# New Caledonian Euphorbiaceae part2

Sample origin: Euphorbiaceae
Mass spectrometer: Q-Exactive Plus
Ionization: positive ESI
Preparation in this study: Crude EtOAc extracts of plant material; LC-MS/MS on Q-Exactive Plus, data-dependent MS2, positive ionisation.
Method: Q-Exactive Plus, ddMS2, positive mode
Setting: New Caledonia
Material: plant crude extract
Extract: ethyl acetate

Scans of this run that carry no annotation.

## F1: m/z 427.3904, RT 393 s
325.3297  14, 324.3266  100, 161.1326  4, 149.1330  4, 147.1171  4, 135.1171  5, 133.1015  4, 123.1173  5, 121.1016  5, 109.1017  6, 107.0861  6, 95.0861  11, 81.0706  6, 64.0278  4

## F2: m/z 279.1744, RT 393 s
279.1742  22, 261.1636  18, 237.1272  41, 236.1189  19, 235.1476  11, 235.1115  13, 224.1151  11, 223.1116  100, 221.1311  12, 221.0961  31, 219.1166  16, 211.1116  26, 195.1168  17, 149.0233  14

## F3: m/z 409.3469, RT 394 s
201.1639  50, 187.1483  53, 163.1480  51, 161.1326  59, 149.1326  55, 147.1168  51, 135.1169  63, 133.1013  54, 121.1014  76, 119.0857  51, 109.1015  76, 107.0858  68, 95.0860  100, 81.0704  57

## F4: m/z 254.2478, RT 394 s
135.1169  37, 121.1013  34, 109.1014  27, 107.0858  28, 100.0761  25, 97.1016  68, 97.0651  23, 95.0859  42, 83.0860  100, 81.0704  45, 71.0861  34, 69.0705  81, 57.0706  57, 55.0549  31

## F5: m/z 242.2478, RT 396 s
242.2475  100, 130.1228  2, 116.1071  4, 102.0916  11, 100.0760  2, 88.0761  16, 85.1017  2, 83.0861  2, 81.0704  2, 74.0605  4, 71.0861  3, 69.0704  3, 64.0288  3, 57.0706  10

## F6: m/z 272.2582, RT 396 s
272.2591  20, 135.1168  20, 121.1015  20, 109.1014  21, 107.0856  20, 97.1015  53, 95.0859  28, 83.0860  90, 81.0703  30, 71.0860  30, 69.0704  100, 63.9263  25, 57.0706  57, 55.0549  39

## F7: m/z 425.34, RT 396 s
187.1484  36, 161.1327  42, 149.1327  35, 147.1169  38, 137.1326  35, 135.1171  50, 133.1014  37, 123.1171  52, 121.1015  72, 109.1016  77, 107.0860  52, 95.0861  100, 81.0705  54, 69.0706  34

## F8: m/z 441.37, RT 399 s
189.1641  35, 175.1484  36, 161.1328  44, 149.1326  45, 147.1170  46, 135.1170  64, 133.1013  46, 123.1171  76, 121.1015  64, 119.0859  48, 109.1016  78, 107.0859  68, 95.0860  100, 81.0705  60

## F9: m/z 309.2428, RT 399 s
149.1328  21, 135.1171  43, 123.1171  20, 121.1015  58, 109.1016  47, 107.0858  29, 97.1017  32, 95.0860  95, 93.0704  40, 83.0861  50, 81.0705  100, 69.0705  41, 67.0549  61, 55.0550  27

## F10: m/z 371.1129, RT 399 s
321.0757  4, 299.0912  18, 293.0810  8, 279.0651  6, 218.0530  8, 217.0495  100, 168.0738  5, 167.0703  87, 161.0597  12, 152.0468  5, 125.0601  4, 124.0521  12, 107.0495  80, 79.0548  15

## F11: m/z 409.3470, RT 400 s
189.1638  90, 187.1483  40, 161.1325  39, 149.1325  38, 147.1169  52, 145.1011  34, 135.1168  59, 133.1013  62, 121.1014  62, 119.0857  44, 109.1015  67, 107.0859  57, 95.0859  100, 81.0705  62

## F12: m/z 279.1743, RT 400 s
279.1743  49, 261.1636  66, 246.1401  22, 237.1273  54, 236.1193  23, 235.1479  38, 223.1117  100, 221.1319  38, 221.0965  29, 219.1165  29, 211.1116  96, 195.1168  42, 149.0233  20, 81.0704  18

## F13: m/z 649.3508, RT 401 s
649.3458  7, 386.1697  5, 354.1801  5, 353.1720  6, 320.1699  10, 319.1665  100, 318.1590  89, 275.1035  6, 247.1088  2, 234.0970  1, 233.0937  13, 191.1787  2, 177.0544  3, 95.0860  2

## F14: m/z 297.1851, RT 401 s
297.1855  18, 279.1743  14, 265.1586  11, 237.1268  15, 225.1272  23, 223.1117  16, 213.1272  18, 212.1160  13, 211.1118  100, 209.0963  22, 199.1118  25, 197.0957  10, 185.0958  14, 81.0704  10

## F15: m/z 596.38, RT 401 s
265.1583  10, 251.1428  7, 237.1271  11, 225.1274  9, 223.1115  12, 213.1277  10, 212.1153  25, 211.1117  100, 209.0961  9, 200.1175  9, 199.1116  21, 198.1037  7, 195.1168  7, 185.0959  7

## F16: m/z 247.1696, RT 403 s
201.1638  100, 177.0910  42, 173.1326  17, 159.1169  34, 147.1168  12, 145.1013  30, 133.1013  57, 131.0857  16, 121.1015  12, 119.0858  34, 107.0859  24, 105.0702  12, 95.0859  17, 93.0703  14

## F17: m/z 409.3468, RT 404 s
409.3471  49, 255.2105  48, 203.1791  48, 187.1481  58, 163.1480  82, 149.1324  81, 135.1169  63, 133.1012  54, 121.1013  68, 119.0857  49, 109.1014  67, 107.0858  63, 95.0859  100, 81.0704  63

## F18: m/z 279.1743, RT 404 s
279.1746  53, 261.1638  56, 237.1272  52, 223.1117  100, 221.1321  41, 211.1117  88, 195.1169  39, 149.0234  40, 109.1015  55, 95.0859  83, 83.0861  55, 81.0704  85, 69.0705  57, 67.0549  48

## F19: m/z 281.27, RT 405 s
245.2261  29, 147.1168  23, 133.1012  25, 123.1169  31, 121.1013  28, 109.1014  67, 97.1015  54, 95.0859  100, 83.0860  74, 81.0704  91, 69.0705  75, 67.0549  50, 57.0706  33, 55.0549  35

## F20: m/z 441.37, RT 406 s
227.1796  34, 187.1485  35, 149.1326  37, 147.1170  35, 137.1326  41, 135.1170  49, 133.1014  38, 123.1171  100, 121.1015  50, 119.0859  31, 109.1015  56, 107.0860  39, 95.0860  83, 81.0705  65

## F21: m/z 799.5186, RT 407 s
799.5179  100, 711.9811  1, 588.9330  1, 440.2731  3, 439.2672  17, 384.2455  3, 383.2408  29, 287.2222  1, 259.1517  1, 227.0573  1, 225.2286  1, 121.1016  1, 109.1009  1, 95.0860  1

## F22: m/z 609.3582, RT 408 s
279.1739  13, 277.1593  9, 237.1276  15, 235.1119  11, 225.1268  12, 223.1117  55, 213.1272  9, 212.1152  8, 211.1118  100, 209.0961  20, 199.1118  10, 195.1169  9, 185.0962  12, 64.0325  11

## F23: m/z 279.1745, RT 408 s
279.1747  52, 261.1639  69, 246.1402  25, 237.1277  52, 236.1190  21, 235.1482  44, 223.1119  99, 221.1321  43, 221.0968  26, 219.1167  29, 211.1119  100, 195.1171  43, 95.0860  32, 81.0704  29

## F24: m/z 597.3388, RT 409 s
533.2961  47, 532.2924  39, 531.2805  97, 530.2869  49, 514.2702  22, 513.2689  100, 512.2767  42, 498.2438  24, 497.2397  48, 496.2438  31, 482.2136  26, 481.2209  15, 211.1122  43, 199.1127  10

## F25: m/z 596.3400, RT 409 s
533.2952  20, 532.3031  25, 531.2914  75, 530.2877  53, 529.2838  100, 513.2704  48, 512.2759  54, 511.2726  98, 497.2429  24, 496.2469  45, 495.2409  45, 481.2169  14, 480.2179  30, 211.1122  50

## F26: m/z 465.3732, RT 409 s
201.1641  67, 187.1483  95, 175.1483  100, 173.1326  71, 161.1326  83, 147.1170  58, 135.1169  58, 133.1012  67, 121.1014  82, 119.0858  62, 109.1015  79, 107.0859  67, 95.0860  80, 81.0705  52

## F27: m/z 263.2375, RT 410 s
263.2368  25, 245.2265  18, 135.1171  23, 133.1013  19, 123.1170  24, 121.1015  26, 109.1015  57, 107.0859  21, 95.0860  90, 93.0703  22, 83.0861  18, 81.0705  100, 69.0706  21, 67.0549  57

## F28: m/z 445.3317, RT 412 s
187.1482  46, 175.1482  41, 173.1324  54, 159.1166  44, 149.1327  54, 147.1167  52, 135.1167  51, 133.1011  57, 123.1171  50, 121.1013  100, 109.1016  64, 107.0859  61, 95.0860  58, 85.0653  71

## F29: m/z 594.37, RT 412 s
279.1743  13, 265.1583  10, 261.1639  12, 237.1274  15, 235.1481  8, 225.1273  8, 223.1118  19, 212.1153  24, 211.1118  100, 210.1026  11, 209.0962  18, 199.1118  8, 195.1169  9, 185.0960  9

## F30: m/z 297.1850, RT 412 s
279.1745  12, 237.1273  13, 225.1275  20, 223.1117  18, 213.1276  12, 212.1156  10, 211.1118  100, 210.1029  10, 209.0961  30, 195.0805  11, 109.1016  13, 95.0861  11, 81.0704  10, 69.0706  10

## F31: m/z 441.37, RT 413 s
187.1483  23, 161.1327  23, 149.1327  30, 147.1170  30, 137.1326  56, 135.1170  38, 133.1014  25, 123.1171  73, 121.1015  40, 109.1016  55, 107.0859  34, 95.0860  100, 81.0705  71, 69.0705  22

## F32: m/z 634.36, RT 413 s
634.3558  8, 616.3444  4, 615.3370  6, 320.1701  20, 319.1653  86, 318.1592  100, 275.1037  8, 247.1089  4, 234.0975  5, 233.0940  19, 189.1642  4, 177.0552  5, 121.1016  3, 95.0859  6

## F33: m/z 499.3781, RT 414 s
499.3770  100, 481.3682  30, 203.1795  35, 189.1637  52, 177.1639  31, 175.1481  43, 135.1169  43, 133.1013  30, 121.1014  42, 119.0856  32, 109.1015  41, 107.0858  38, 95.0859  68, 81.0704  30

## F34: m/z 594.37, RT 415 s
279.1740  11, 265.1583  9, 261.1635  6, 237.1277  9, 235.1479  6, 225.1274  15, 223.1121  15, 213.1276  15, 212.1155  18, 211.1119  100, 210.1034  9, 209.0962  12, 199.1117  11, 197.0962  8

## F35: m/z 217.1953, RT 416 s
217.1957  100, 175.1486  18, 161.1329  57, 147.1172  44, 135.1173  43, 133.1016  24, 123.1173  18, 121.1017  48, 119.0860  18, 109.1018  40, 107.0862  30, 105.0705  18, 95.0862  42, 81.0706  27

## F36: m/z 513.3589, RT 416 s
513.3573  65, 189.1641  61, 187.1486  100, 175.1489  56, 163.1485  94, 161.1332  36, 149.1329  42, 135.1174  46, 133.1014  34, 121.1021  36, 109.1020  49, 107.0863  42, 95.0863  62, 89.0604  36

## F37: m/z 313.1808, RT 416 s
313.1806  56, 295.1702  11, 241.1232  4, 228.1109  9, 227.1073  100, 225.0918  5, 213.0910  4, 212.0840  7, 201.0917  28, 199.1125  3, 187.0760  8, 121.1017  3, 95.0863  12, 90.0557  10

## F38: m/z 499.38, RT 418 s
499.3779  100, 203.1803  6, 189.1635  8, 175.1487  6, 147.1176  6, 145.1023  5, 135.1172  8, 133.1012  7, 121.1017  9, 109.1019  12, 107.0860  9, 95.0862  13, 93.0709  6, 81.0706  8

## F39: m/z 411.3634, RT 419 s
203.1797  31, 189.1641  39, 177.1641  27, 175.1485  32, 163.1484  80, 161.1328  28, 149.1328  49, 135.1172  38, 121.1016  58, 119.0860  25, 109.1017  47, 107.0861  60, 95.0861  100, 81.0706  38

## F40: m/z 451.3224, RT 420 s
213.1644  47, 201.1646  40, 187.1490  34, 175.1488  42, 159.1175  32, 145.1019  36, 133.1019  53, 121.1019  39, 119.0862  35, 109.1019  59, 107.0863  44, 105.0707  33, 95.0862  46, 81.0707  100

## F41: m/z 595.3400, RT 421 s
468.2892  18, 467.2856  100, 465.2714  35, 451.2542  27, 450.2435  23, 449.2376  71, 294.0778  45, 281.1062  13, 280.0980  19, 262.0881  31, 261.0798  20, 245.0488  12, 212.1168  19, 211.1133  53

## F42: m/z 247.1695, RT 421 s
202.1670  13, 201.1639  100, 177.0911  44, 173.1326  20, 159.1170  37, 147.1169  11, 145.1013  32, 133.1014  53, 131.0858  18, 119.0859  37, 107.0859  24, 105.0703  13, 95.0860  20, 93.0704  13

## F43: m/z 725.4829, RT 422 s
725.4829  69, 440.2707  7, 439.2677  52, 384.2456  11, 383.2414  100, 365.2309  18, 343.2494  4, 309.2045  15, 287.2227  8, 223.2056  4, 205.1955  5, 135.1173  4, 109.1019  4, 81.0706  5

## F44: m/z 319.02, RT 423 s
234.0066  13, 229.0012  6, 224.9702  4, 211.9940  6, 210.9906  100, 198.9903  1, 192.9797  10, 182.9955  7, 180.9800  2, 155.0007  3, 153.9926  2, 135.0442  3, 118.0419  4, 89.0601  2

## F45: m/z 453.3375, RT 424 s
295.2424  87, 201.1642  97, 189.1641  42, 187.1486  68, 175.1485  99, 159.1171  53, 147.1172  43, 135.1172  46, 133.1015  84, 121.1016  76, 109.1018  45, 107.0861  82, 95.0861  56, 81.0706  100

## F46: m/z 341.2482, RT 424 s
295.2425  100, 213.1642  21, 199.1485  23, 187.1484  20, 173.1329  21, 171.1171  19, 159.1171  22, 147.1170  21, 121.1016  23, 109.1017  24, 107.0860  31, 105.0704  22, 95.0861  33, 81.0706  35

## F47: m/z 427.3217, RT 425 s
201.1647  25, 175.1488  40, 163.1486  31, 161.1332  39, 159.1172  30, 149.1329  31, 135.1173  38, 133.1017  36, 121.1018  87, 109.1018  44, 107.0862  51, 95.0863  60, 93.0706  33, 81.0707  100

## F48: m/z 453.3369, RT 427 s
295.2416  87, 201.1639  97, 189.1636  47, 187.1480  73, 175.1484  100, 159.1166  51, 147.1167  55, 135.1168  51, 133.1013  93, 121.1015  78, 109.1016  59, 107.0859  75, 95.0860  63, 81.0704  93

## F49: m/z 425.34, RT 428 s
189.1638  39, 187.1483  39, 175.1483  44, 161.1326  50, 149.1326  51, 147.1169  49, 135.1169  63, 133.1013  48, 123.1171  44, 121.1015  62, 109.1015  75, 107.0859  55, 95.0860  100, 81.0704  54

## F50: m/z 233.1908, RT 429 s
233.1907  34, 216.1834  13, 215.1801  100, 175.1487  31, 173.1331  17, 159.1173  39, 149.1330  15, 145.1017  14, 121.1018  16, 119.0861  29, 109.1018  11, 107.0862  16, 95.0862  15, 81.0707  10

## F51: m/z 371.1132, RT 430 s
339.0865  29, 321.0762  33, 308.0661  23, 307.0606  100, 293.0810  38, 279.0652  16, 278.0573  15, 265.0864  19, 251.0703  14, 247.0757  23, 192.0784  25, 191.0705  16, 167.0706  23, 131.0494  29

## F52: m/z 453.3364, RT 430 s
295.2419  60, 201.1640  82, 189.1639  57, 187.1487  63, 175.1485  93, 173.1328  63, 159.1171  62, 133.1015  87, 121.1016  89, 119.0860  58, 109.1017  83, 107.0861  84, 95.0862  96, 81.0706  100

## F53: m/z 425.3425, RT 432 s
201.1640  42, 189.1645  40, 161.1331  52, 159.1171  48, 149.1328  48, 147.1171  57, 135.1172  66, 133.1015  64, 121.1016  77, 119.0859  41, 109.1017  64, 107.0861  71, 95.0862  100, 81.0706  69

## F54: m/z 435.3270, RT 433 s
203.1798  34, 201.1641  31, 189.1639  54, 177.1641  56, 147.1169  37, 145.1012  35, 135.1169  39, 133.1013  53, 121.1015  84, 119.0859  46, 109.1016  69, 107.0860  72, 95.0861  100, 81.0705  43

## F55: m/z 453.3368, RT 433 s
205.1582  43, 201.1639  93, 189.1640  56, 187.1481  96, 161.1322  41, 159.1171  43, 135.1167  46, 133.1013  59, 121.1013  72, 119.0858  56, 109.1014  61, 107.0858  79, 95.0859  100, 81.0704  60

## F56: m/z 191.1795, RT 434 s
191.1794  100, 149.1325  22, 135.1169  81, 123.1170  9, 121.1013  90, 109.1014  57, 107.0858  56, 97.1016  12, 95.0859  86, 93.0703  30, 83.0860  20, 81.0704  19, 69.0705  40, 55.0549  8

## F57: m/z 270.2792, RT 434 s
270.2791  81, 159.1573  5, 158.1540  100, 133.1013  1, 107.0861  2, 102.0919  2, 81.0707  1, 72.0896  3, 71.0862  98, 69.0706  2, 58.0739  2, 57.0706  82

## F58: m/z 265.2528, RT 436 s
265.2524  21, 149.1326  22, 135.1169  39, 121.1014  39, 111.1171  29, 109.1015  40, 97.1016  72, 95.0860  69, 83.0861  84, 81.0704  53, 69.0705  100, 67.0549  30, 57.0706  34, 55.0550  39

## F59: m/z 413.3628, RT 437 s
135.1168  21, 121.1014  27, 109.1014  24, 97.1016  61, 95.0859  46, 85.1017  31, 83.0860  81, 81.0704  42, 71.0861  58, 69.0705  100, 67.0549  25, 57.0706  88, 57.0342  31, 55.0550  46

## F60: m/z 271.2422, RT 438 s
271.2417  100, 215.1794  81, 187.1482  85, 161.1325  52, 147.1169  55, 135.1169  84, 133.1012  66, 123.1171  70, 121.1014  58, 119.0857  51, 109.1015  54, 107.0859  61, 95.0860  67, 81.0704  73
